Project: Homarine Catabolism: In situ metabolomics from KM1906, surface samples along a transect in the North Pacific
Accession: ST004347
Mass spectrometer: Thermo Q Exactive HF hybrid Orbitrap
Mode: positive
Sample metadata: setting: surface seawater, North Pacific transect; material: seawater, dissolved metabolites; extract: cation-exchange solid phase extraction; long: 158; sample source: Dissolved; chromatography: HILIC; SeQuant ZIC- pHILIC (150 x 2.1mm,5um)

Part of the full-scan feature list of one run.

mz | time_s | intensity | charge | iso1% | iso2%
95.024 | 241 | 1.5e5 | - | - | -
141.113 | 246 | 9.4e4 | - | - | -
141.113 | 249 | 8.9e4 | - | - | -
89.108 | 255 | 1.7e5 | - | - | -
139.050 | 259 | 1.0e5 | - | - | -
112.062 | 260 | 2.1e5 | - | - | -
95.061 | 260 | 1.2e5 | - | - | -
81.045 | 260 | 1.0e5 | - | - | -
190.050 | 261 | 1.5e5 | 1 | 15 | -
131.118 | 263 | 2.3e5 | - | - | -
100.076 | 263 | 2.2e5 | - | - | -
128.954 | 263 | 1.6e5 | - | - | -
125.071 | 263 | 2.0e5 | - | - | -
383.153 | 263 | 1.7e5 | 1 | 16 | -
89.108 | 264 | 1.8e5 | - | - | -
100.076 | 266 | 2.3e5 | - | - | -
163.050 | 276 | 1.3e5 | - | - | -
125.071 | 277 | 2.2e5 | - | - | -
116.107 | 279 | 2.9e5 | - | - | -
85.051 | 280 | 3.6e5 | - | - | -
297.050 | 280 | 1.4e5 | - | - | -
84.064 | 285 | 1.7e5 | - | - | -
96.045 | 290 | 7.2e6 | 1 | 6 | -
141.047 | 294 | 9.6e4 | - | - | -
112.062 | 301 | 1.9e5 | - | - | -
182.165 | 301 | 1.4e5 | - | - | -
520.355 | 301 | 9.5e4 | - | - | -
107.967 | 302 | 1.9e5 | - | - | -
135.096 | 310 | 1.2e5 | - | - | -
143.083 | 312 | 1.1e5 | - | - | -
181.102 | 316 | 3.1e5 | 1 | 10 | -
135.097 | 316 | 1.4e5 | - | - | -
115.123 | 318 | 4.2e5 | - | - | -
84.064 | 318 | 1.8e5 | - | - | -
95.024 | 320 | 1.6e5 | - | - | -
70.066 | 321 | 3.9e5 | - | - | -
87.092 | 324 | 2.5e5 | - | - | -
135.097 | 325 | 1.5e5 | - | - | -
136.051 | 325 | 1.3e5 | - | - | -
97.084 | 329 | 2.8e5 | - | - | -
96.081 | 331 | 4.5e5 | - | - | -
116.107 | 331 | 2.6e5 | - | - | -
131.118 | 331 | 2.3e5 | 1 | 9 | -
75.100 | 332 | 2.0e5 | - | - | -
265.003 | 333 | 2.2e5 | - | - | -
166.097 | 333 | 1.0e5 | - | - | -
207.124 | 334 | 3.7e5 | - | - | -
339.264 | 334 | 2.9e5 | 1 | 24 | -
138.055 | 335 | 2.8e5 | - | - | -
339.345 | 335 | 1.5e5 | - | - | -
112.062 | 336 | 1.0e5 | - | - | -
272.970 | 337 | 1.4e5 | - | - | -
114.092 | 342 | 5.1e5 | - | - | -
96.081 | 342 | 4.6e5 | - | - | -
97.084 | 342 | 3.7e5 | - | - | -
98.091 | 342 | 1.0e5 | - | - | -
97.076 | 342 | 1.0e5 | - | - | -
141.074 | 343 | 5.0e7 | 1 | 5 | 2
142.080 | 343 | 1.5e7 | 1 | 8 | 1
199.127 | 343 | 2.3e5 | - | - | -
140.068 | 343 | 2.3e5 | - | - | -
276.196 | 346 | 6.4e5 | - | - | -
338.342 | 347 | 5.9e5 | - | - | -
128.131 | 347 | 1.2e5 | - | - | -
92.037 | 347 | 8.0e5 | - | - | -
174.136 | 347 | 2.4e5 | - | - | -
391.284 | 350 | 1.7e5 | - | - | -
61.040 | 355 | 8.0e5 | - | - | -
96.081 | 356 | 4.4e5 | - | - | -
118.123 | 356 | 1.6e5 | - | - | -
163.050 | 356 | 9.6e4 | - | - | -
130.159 | 365 | 2.0e5 | - | - | -
100.076 | 371 | 2.4e5 | - | - | -
112.062 | 371 | 2.3e5 | - | - | -
95.061 | 371 | 1.4e5 | - | - | -
277.199 | 371 | 1.3e5 | - | - | -
125.071 | 376 | 2.5e5 | - | - | -
75.100 | 381 | 1.7e5 | - | - | -
125.071 | 384 | 2.2e5 | 1 | 10 | -
247.167 | 385 | 1.1e6 | 1 | 13 | -
114.092 | 385 | 5.3e5 | - | - | -
125.071 | 387 | 2.2e5 | - | - | -
125.071 | 393 | 2.4e5 | - | - | -
119.069 | 393 | 1.6e5 | - | - | -
131.118 | 394 | 2.0e5 | - | - | -
89.108 | 396 | 1.9e5 | - | - | -
139.050 | 399 | 1.5e5 | - | - | -
245.981 | 402 | 1.1e5 | - | - | -
139.050 | 403 | 1.7e5 | - | - | -
287.007 | 409 | 1.2e5 | - | - | -
141.113 | 413 | 9.7e4 | - | - | -
70.066 | 414 | 4.0e5 | - | - | -
89.108 | 418 | 1.8e5 | - | - | -
225.207 | 418 | 1.3e5 | - | - | -
76.076 | 419 | 6.6e5 | - | - | -
87.092 | 420 | 2.3e5 | - | - | -
125.071 | 421 | 2.3e5 | - | - | -
89.108 | 421 | 1.9e5 | - | - | -
139.030 | 421 | 1.4e5 | - | - | -
233.089 | 421 | 1.0e5 | - | - | -
86.061 | 423 | 1.9e5 | - | - | -
117.049 | 424 | 4.3e6 | 1 | 3 | 2
116.052 | 426 | 9.9e4 | - | - | -
62.982 | 434 | 9.5e4 | - | - | -
132.102 | 435 | 3.0e5 | - | - | -
111.092 | 438 | 5.4e5 | - | - | -
115.123 | 438 | 3.6e5 | - | - | -
114.111 | 438 | 1.3e5 | - | - | -
180.008 | 439 | 7.9e5 | - | - | -
119.992 | 440 | 1.1e5 | - | - | -
181.011 | 441 | 4.6e7 | 1 | 3 | -
96.081 | 441 | 3.4e5 | - | - | -
97.084 | 442 | 3.5e5 | - | - | -
218.970 | 444 | 1.6e5 | - | - | -
114.092 | 446 | 5.4e5 | - | - | -
112.062 | 446 | 2.5e5 | - | - | -
95.061 | 446 | 1.6e5 | - | - | -
100.112 | 447 | 1.6e5 | - | - | -
176.139 | 447 | 9.6e4 | - | - | -
133.099 | 448 | 3.9e5 | 1 | 11 | 8
130.159 | 448 | 1.6e5 | - | - | -
141.113 | 448 | 1.6e5 | - | - | -
70.066 | 448 | 3.6e5 | - | - | -
100.076 | 448 | 2.6e5 | - | - | -
87.094 | 448 | 1.6e5 | - | - | -
167.154 | 448 | 1.5e5 | - | - | -
75.100 | 450 | 2.2e5 | - | - | -
190.050 | 450 | 1.1e5 | - | - | -
118.086 | 451 | 3.8e7 | 1 | 5 | -
124.100 | 451 | 9.8e6 | - | - | -
171.113 | 451 | 9.8e5 | 1 | 11 | -
89.108 | 451 | 2.0e5 | - | - | -
119.083 | 451 | 1.4e5 | - | - | -
123.103 | 451 | 8.9e4 | - | - | -
123.097 | 453 | 2.4e5 | - | - | -
70.066 | 455 | 3.8e5 | 1 | 6 | -
60.064 | 457 | 1.1e5 | - | - | -
128.071 | 458 | 9.5e4 | - | - | -
89.108 | 459 | 1.9e5 | - | - | -
70.066 | 460 | 3.3e5 | - | - | -
86.061 | 460 | 2.2e5 | - | - | -
100.076 | 461 | 2.3e5 | - | - | -
139.143 | 462 | 1.8e5 | - | - | -
140.034 | 463 | 2.9e5 | 1 | 7 | -
191.089 | 472 | 1.6e5 | - | - | -
208.116 | 474 | 1.8e5 | 1 | 14 | -
96.081 | 476 | 2.6e5 | - | - | -
96.081 | 480 | 2.6e5 | - | - | -
86.061 | 480 | 2.2e5 | - | - | -
138.055 | 484 | 1.5e5 | - | - | -
190.107 | 485 | 5.6e5 | - | - | -
163.050 | 485 | 1.0e5 | - | - | -
141.113 | 485 | 9.3e4 | - | - | -
96.081 | 486 | 2.6e5 | - | - | -
89.108 | 486 | 1.7e5 | - | - | -
126.895 | 489 | 1.7e5 | - | - | -
185.067 | 489 | 1.0e5 | - | - | -
190.050 | 490 | 1.2e5 | 1 | 15 | -
127.073 | 490 | 1.1e5 | - | - | -
112.062 | 491 | 2.7e5 | - | - | -
124.897 | 491 | 1.6e5 | - | - | -
212.074 | 491 | 1.0e5 | - | - | -
70.066 | 492 | 2.9e5 | - | - | -
115.123 | 495 | 2.5e5 | - | - | -
96.081 | 500 | 2.5e5 | - | - | -
75.100 | 500 | 2.0e5 | - | - | -
100.112 | 500 | 1.4e5 | - | - | -
121.032 | 500 | 9.1e4 | - | - | -
104.071 | 502 | 3.6e6 | - | - | -
139.050 | 505 | 1.2e5 | - | - | -
200.112 | 505 | 1.1e5 | - | - | -
155.054 | 507 | 2.6e6 | - | - | -
122.081 | 507 | 2.2e6 | 1 | 4 | -
105.074 | 507 | 1.6e5 | - | - | -
70.066 | 508 | 2.3e5 | - | - | -
96.081 | 509 | 2.4e5 | - | - | -
75.056 | 509 | 1.7e5 | - | - | -
177.036 | 510 | 6.7e5 | 1 | 6 | -
156.057 | 510 | 1.3e5 | - | - | -
140.034 | 511 | 2.1e5 | - | - | -
111.092 | 512 | 3.2e5 | - | - | -
86.061 | 515 | 2.6e5 | - | - | -
121.032 | 515 | 6.1e5 | 1 | 5 | 7
80.132 | 515 | 2.8e5 | 1 | 5 | -
126.137 | 518 | 9.2e5 | 1 | 6 | -
111.092 | 518 | 3.1e5 | - | - | -
234.077 | 520 | 7.2e5 | - | - | -
131.118 | 521 | 1.2e5 | - | - | -
111.092 | 523 | 3.6e5 | - | - | -
128.954 | 524 | 3.8e5 | - | - | -
96.081 | 524 | 2.1e5 | - | - | -
278.903 | 524 | 1.2e5 | - | - | -
62.982 | 526 | 1.3e5 | - | - | -
127.050 | 527 | 1.7e5 | - | - | -
95.024 | 528 | 1.4e5 | - | - | -
106.087 | 529 | 1.9e5 | - | - | -
138.973 | 535 | 1.1e5 | - | - | -
75.100 | 536 | 2.2e5 | - | - | -
86.061 | 537 | 2.6e5 | - | - | -
112.062 | 537 | 2.3e5 | - | - | -
